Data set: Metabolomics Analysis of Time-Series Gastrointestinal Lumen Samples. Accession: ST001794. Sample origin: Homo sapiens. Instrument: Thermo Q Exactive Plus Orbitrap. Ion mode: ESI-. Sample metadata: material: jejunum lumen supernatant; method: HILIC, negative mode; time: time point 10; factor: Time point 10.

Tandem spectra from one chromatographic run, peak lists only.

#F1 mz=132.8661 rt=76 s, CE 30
m/z	RelativeIntensity
54.5684	16
59.4263	16
65.2923	19
69.7379	16
76.9126	18
132.8660	999

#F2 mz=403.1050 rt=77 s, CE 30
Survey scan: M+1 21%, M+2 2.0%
m/z	RelativeIntensity
79.9558	99
169.0861	39
187.0961	844
200.0358	51
323.0759	45
403.1042	999

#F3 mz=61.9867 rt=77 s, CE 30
m/z	RelativeIntensity
61.9867	999

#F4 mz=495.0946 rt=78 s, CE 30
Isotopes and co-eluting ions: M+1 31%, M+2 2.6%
m/z	RelativeIntensity
59.0121	60
79.9558	324
151.0387	439
198.0868	205
203.0697	53
241.0479	53
280.0731	150
295.0969	204
325.1068	154
415.1409	212
495.0957	999

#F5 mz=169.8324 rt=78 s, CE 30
m/z	RelativeIntensity
132.8660	330
134.8636	999
169.8322	306

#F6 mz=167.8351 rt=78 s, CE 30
m/z	RelativeIntensity
132.8662	999
167.8348	194

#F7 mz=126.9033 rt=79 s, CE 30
m/z	RelativeIntensity
126.8736	7
126.9032	999
126.9262	13

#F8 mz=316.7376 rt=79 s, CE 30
m/z	RelativeIntensity
126.9032	53
199.2174	6
316.7374	999

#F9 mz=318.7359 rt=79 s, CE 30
m/z	RelativeIntensity
79.6817	15
126.9031	71
318.7357	999

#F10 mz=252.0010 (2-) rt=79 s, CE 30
m/z	RelativeIntensity
79.9557	999
80.9634	75
123.0069	131
124.0148	266
137.0224	114
202.9638	74
212.0225	640
212.5244	88
216.9798	449
252.0008	671
424.0462	59

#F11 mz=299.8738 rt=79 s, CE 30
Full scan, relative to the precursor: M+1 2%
m/z	RelativeIntensity
126.9033	999
254.8162	61

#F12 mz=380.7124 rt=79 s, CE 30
m/z	RelativeIntensity
126.9032	999
380.7121	165

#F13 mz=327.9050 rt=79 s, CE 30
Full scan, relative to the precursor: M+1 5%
m/z	RelativeIntensity
126.9033	999

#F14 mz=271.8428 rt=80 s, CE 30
m/z	RelativeIntensity
126.9033	999
254.8158	95
271.8427	98

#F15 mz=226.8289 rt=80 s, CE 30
m/z	RelativeIntensity
99.9240	371
226.8288	999

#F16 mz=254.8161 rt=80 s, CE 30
m/z	RelativeIntensity
126.9033	999
175.0231	52
254.8160	130

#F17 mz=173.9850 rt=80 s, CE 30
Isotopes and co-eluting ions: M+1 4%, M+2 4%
m/z	RelativeIntensity
94.0281	999
173.9849	596

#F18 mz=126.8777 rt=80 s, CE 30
m/z	RelativeIntensity
126.8738	6
126.9033	999
126.9263	13

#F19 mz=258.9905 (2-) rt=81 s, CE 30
m/z	RelativeIntensity
61.9175	80
79.9558	513
80.7919	91
178.1425	86
203.9898	105
211.5001	999
219.0121	574
343.0453	200
357.0799	90
469.6021	110

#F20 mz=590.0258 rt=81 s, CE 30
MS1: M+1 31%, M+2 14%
m/z	RelativeIntensity
135.0437	52
161.0232	171
173.9849	308
335.0751	812
415.0319	999

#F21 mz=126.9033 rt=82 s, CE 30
m/z	RelativeIntensity
126.9033	999
126.9302	7
127.0385	10

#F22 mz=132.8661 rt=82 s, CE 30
m/z	RelativeIntensity
84.6622	19
118.7569	20
132.8660	999

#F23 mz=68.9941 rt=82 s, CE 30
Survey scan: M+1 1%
m/z	RelativeIntensity
68.9941	999

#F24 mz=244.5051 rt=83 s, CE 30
m/z	RelativeIntensity
79.9557	999
80.9635	64
137.0227	84
163.0385	65
164.0462	96
204.0247	569
205.0248	43

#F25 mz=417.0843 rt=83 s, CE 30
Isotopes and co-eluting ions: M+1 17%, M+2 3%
m/z	RelativeIntensity
96.9584	78
135.0437	80
139.0752	53
157.0852	149
161.0227	650
162.0258	79
163.0272	101
173.0444	48
179.0340	73
201.0753	999
335.0758	806
337.0820	504
337.1290	418
417.0863	558

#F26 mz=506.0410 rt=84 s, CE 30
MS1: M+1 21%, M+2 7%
m/z	RelativeIntensity
329.1017	182
409.0580	999

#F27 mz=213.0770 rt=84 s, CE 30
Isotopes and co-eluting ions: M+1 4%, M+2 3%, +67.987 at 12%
m/z	RelativeIntensity
63.9608	46
64.9687	99
79.9556	40
80.9637	33
81.9332	8
93.0524	11
136.0415	10
142.0034	14
147.0996	45
149.1149	81
197.9906	11
213.0768	999

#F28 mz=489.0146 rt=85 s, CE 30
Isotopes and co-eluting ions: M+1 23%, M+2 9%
m/z	RelativeIntensity
137.0226	104
329.1014	336
409.0581	999

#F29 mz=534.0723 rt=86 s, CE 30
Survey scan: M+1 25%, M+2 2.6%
m/z	RelativeIntensity
329.1019	160
409.0582	999

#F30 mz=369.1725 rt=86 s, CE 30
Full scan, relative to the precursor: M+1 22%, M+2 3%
m/z	RelativeIntensity
96.9584	133
199.2117	6
289.0692	9
289.1265	118
369.1723	999

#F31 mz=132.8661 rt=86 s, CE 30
m/z	RelativeIntensity
63.9837	16
78.9481	15
132.8661	999

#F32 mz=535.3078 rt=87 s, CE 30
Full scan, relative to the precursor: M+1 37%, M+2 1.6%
m/z	RelativeIntensity
96.9583	49
133.8241	9
304.2121	6
410.0614	22
535.3075	999

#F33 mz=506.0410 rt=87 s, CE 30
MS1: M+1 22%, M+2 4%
m/z	RelativeIntensity
111.0784	42
241.8835	42
304.2093	47
329.1020	91
409.0576	999

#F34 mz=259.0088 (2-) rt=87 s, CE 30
m/z	RelativeIntensity
79.9557	999
80.9634	44
123.0070	241
124.0150	129
137.0228	89
151.0385	43
211.5183	227
216.9797	215
219.0302	612
219.5323	83
230.9955	189
259.0089	735
299.0223	50
358.1024	57
438.0616	99

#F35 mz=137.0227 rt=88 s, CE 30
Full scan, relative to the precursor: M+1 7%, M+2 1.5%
m/z	RelativeIntensity
91.0132	43
93.0330	341
130.0503	40
137.0227	999

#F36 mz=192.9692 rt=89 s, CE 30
m/z	RelativeIntensity
57.0330	226
79.9557	999
80.9635	329
113.0226	458
152.9904	241
164.9846	120

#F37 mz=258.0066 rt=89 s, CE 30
m/z	RelativeIntensity
178.0493	999
258.0065	208

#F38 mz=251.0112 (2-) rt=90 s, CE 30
m/z	RelativeIntensity
79.9557	999
203.5208	227
211.0326	754
211.5342	97
251.0111	631
342.1091	121
421.0583	66
422.0655	133

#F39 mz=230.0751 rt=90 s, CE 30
m/z	RelativeIntensity
79.9557	45
150.0543	999

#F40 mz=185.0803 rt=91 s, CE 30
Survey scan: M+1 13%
m/z	RelativeIntensity
59.0122	363
69.0330	161
95.0485	441
97.0642	220
111.0799	999
141.0904	74
185.0804	268

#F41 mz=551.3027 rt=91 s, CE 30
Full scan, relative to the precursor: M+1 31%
m/z	RelativeIntensity
96.9584	22
137.8213	11
299.1380	5
551.3027	999

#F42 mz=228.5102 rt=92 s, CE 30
m/z	RelativeIntensity
79.9558	999
131.0486	42
148.0514	63
188.0299	991
189.0303	73
189.0550	143
200.1959	69

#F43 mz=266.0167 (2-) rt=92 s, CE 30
m/z	RelativeIntensity
59.6583	70
65.5789	73
70.5972	66
78.8324	74
79.9557	999
88.1622	64
98.2031	84
123.0072	294
139.7375	68
202.6347	94
218.5257	631
226.0374	328
230.9944	284
266.0161	669

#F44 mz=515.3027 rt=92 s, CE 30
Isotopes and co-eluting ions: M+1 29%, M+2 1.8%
m/z	RelativeIntensity
57.2551	36
96.9584	82
195.0167	7
200.4371	28
515.3016	999

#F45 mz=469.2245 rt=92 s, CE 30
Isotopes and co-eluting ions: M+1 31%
m/z	RelativeIntensity
96.9585	352
100.8945	26
469.2235	999

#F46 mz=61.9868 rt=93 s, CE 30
m/z	RelativeIntensity
61.9867	999

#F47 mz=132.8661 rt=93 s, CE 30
m/z	RelativeIntensity
70.6791	17
107.4790	15
129.0638	14
132.8661	999

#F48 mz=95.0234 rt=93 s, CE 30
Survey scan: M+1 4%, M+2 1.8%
m/z	RelativeIntensity
67.0285	568
95.0234	999

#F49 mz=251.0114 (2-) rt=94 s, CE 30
m/z	RelativeIntensity
79.9557	999
93.8851	40
200.3025	90
203.5217	189
211.0323	682
211.5344	58
229.7645	43
251.0115	660
342.1089	87
422.0681	168

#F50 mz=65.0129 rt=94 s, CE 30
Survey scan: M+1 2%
m/z	RelativeIntensity
64.0049	16
65.0129	999

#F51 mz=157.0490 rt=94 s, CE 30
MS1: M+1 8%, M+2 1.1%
m/z	RelativeIntensity
113.0590	999
157.0496	167
